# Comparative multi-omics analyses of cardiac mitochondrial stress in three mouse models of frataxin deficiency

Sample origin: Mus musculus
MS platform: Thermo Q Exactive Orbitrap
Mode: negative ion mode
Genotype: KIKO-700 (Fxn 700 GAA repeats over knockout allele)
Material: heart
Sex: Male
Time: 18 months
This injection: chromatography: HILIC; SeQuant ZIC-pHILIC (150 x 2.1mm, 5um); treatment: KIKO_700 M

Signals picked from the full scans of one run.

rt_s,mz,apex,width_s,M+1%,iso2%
691,245.971,1.8e5,14,-,-
691,331.046,1.6e5,12,16,-
692,128.035,1.4e7,37,5,1
693,145.998,2.6e5,10,-,-
693,337.063,2.5e5,13,-,-
693,146.055,1.5e5,13,-,-
694,286.060,6.7e5,13,8,-
694,126.031,4.9e5,176,-,-
694,682.127,4.9e5,13,26,7
696,272.054,5.1e5,11,10,-
696,155.001,2.8e5,10,-,-
696,229.083,2.5e5,15,10,-
696,766.107,2.3e5,15,29,10
696,634.152,1.5e5,7,19,-
697,382.550,1.1e6,13,26,-
697,147.030,9.9e5,12,-,-
697,87.009,5.0e5,31,-,-
697,124.040,1.9e5,57,-,-
697,252.055,1.8e5,11,9,-
698,89.024,7.1e6,14,-,-
698,151.015,1.0e6,40,-,-
698,121.029,4.3e5,410,-,-
698,301.065,3.5e5,7,12,-
698,218.067,3.0e5,14,10,-
698,122.025,2.5e5,10,-,-
699,165.019,9.8e5,15,8,-
699,116.072,3.1e5,355,-,-
699,109.041,2.3e5,60,-,-
701,547.121,3.4e5,12,18,-
701,267.072,1.6e5,15,-,-
702,115.004,6.5e5,15,4,-
702,620.137,2.0e5,9,22,-
703,132.030,4.8e7,15,5,1
703,88.040,1.0e6,47,-,-
703,253.050,2.1e5,12,-,-
703,133.027,1.8e5,15,-,-
704,101.024,5.5e5,31,-,-
706,287.050,1.0e6,13,10,-
706,231.062,2.0e5,11,-,-
707,112.986,5.2e5,68,-,-
707,112.999,3.3e5,29,-,-
707,132.026,3.3e5,10,-,-
708,155.002,2.9e5,20,-,-
708,122.025,2.4e5,18,-,-
709,132.026,2.0e5,4,-,-
709,214.033,1.5e5,16,-,-
711,188.056,2.1e5,13,-,-
712,247.049,1.5e5,16,-,-
713,161.045,2.5e5,11,8,-
713,215.033,1.9e5,9,-,-
713,204.051,1.6e5,8,-,-
714,304.044,6.2e5,6,8,-
714,382.100,2.2e5,8,17,-
716,239.077,2.2e6,18,9,2
716,179.056,1.5e6,16,7,2
717,103.040,3.9e5,20,-,-
717,105.960,1.8e5,252,-,-
718,402.987,2.8e5,13,10,-
719,365.002,3.4e5,18,-,-
719,122.025,2.6e5,10,-,-
721,343.020,1.9e7,12,7,2
721,537.016,3.1e5,14,12,6
721,253.009,2.6e5,21,-,-
721,518.069,1.5e5,16,14,-
722,171.006,3.6e7,14,4,1
722,515.033,1.3e6,11,11,5
722,401.025,1.0e6,12,10,-
722,270.932,7.5e5,18,-,-
722,175.025,2.0e5,15,9,-
723,140.012,2.2e6,16,-,-
723,229.012,1.7e6,15,6,2
723,78.959,4.6e5,20,-,-
723,131.035,3.4e5,359,-,-
723,312.026,2.4e5,14,-,-
726,171.000,1.9e5,12,-,-
728,346.054,1.3e6,14,11,2
728,558.064,6.0e5,14,21,4
728,114.020,2.9e5,327,-,-
729,130.051,3.2e5,382,-,-
729,122.025,2.6e5,9,-,-
729,156.030,1.6e5,406,-,-
731,174.040,6.3e6,14,7,1
731,363.033,9.3e5,25,11,3
731,381.044,5.2e5,24,-,-
731,495.042,2.7e5,9,14,-
731,124.040,2.0e5,39,-,-
732,382.041,1.5e5,8,-,-
735,323.028,5.7e5,13,11,-
736,210.028,1.3e6,13,4,1
737,303.032,3.9e5,14,-,-
738,255.075,3.4e5,17,8,-
741,101.024,5.7e5,29,-,-
741,87.009,5.7e5,31,-,-
741,112.999,3.4e5,38,4,-
742,191.020,2.6e6,19,6,1
742,147.030,2.4e6,36,6,1
742,426.022,6.9e5,20,10,3
742,401.057,3.1e5,14,15,-
742,383.047,2.6e5,14,13,-
742,419.068,1.5e5,14,-,-
